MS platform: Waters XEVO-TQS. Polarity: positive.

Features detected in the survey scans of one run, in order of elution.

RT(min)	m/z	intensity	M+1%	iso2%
16.44	836.239	3.6e6	-	-
16.44	164.889	3.6e6	-	-
16.44	825.294	3.5e6	-	-
16.44	836.431	3.4e6	-	-
16.44	810.637	3.4e6	-	-
16.44	809.997	3.3e6	-	-
16.44	551.288	3.2e6	-	-
16.44	809.933	3.2e6	-	-
16.44	551.160	3.2e6	-	-
16.44	163.993	2.6e6	-	-
16.49	198.812	9.2e6	-	-
16.49	138.647	8.2e6	-	-
16.49	157.721	7.8e6	-	-
16.49	181.275	7.8e6	-	-
16.49	824.078	7.3e6	-	-
16.49	337.959	7.2e6	-	-
16.49	138.711	7.0e6	-	-
16.49	157.593	6.3e6	-	-
16.49	824.334	6.1e6	-	-
16.49	824.398	6.1e6	-	-
16.49	824.526	6.0e6	-	-
16.49	824.142	5.9e6	-	-
16.49	824.462	5.6e6	-	-
16.49	183.195	5.4e6	-	-
16.49	824.590	4.9e6	-	-
16.49	184.027	4.8e6	-	-
16.49	338.343	4.7e6	-	-
16.49	359.209	4.7e6	-	-
16.49	338.471	4.6e6	-	-
16.49	117.781	4.5e6	-	-
16.49	183.643	4.4e6	-	-
16.49	182.683	4.3e6	-	-
16.49	200.924	4.2e6	-	-
16.49	838.479	3.9e6	-	-
16.49	810.445	3.8e6	-	-
16.49	199.324	3.8e6	-	-
16.49	164.697	3.7e6	-	-
16.49	825.486	3.7e6	-	-
16.49	825.102	3.7e6	-	-
16.49	58.897	3.6e6	-	-
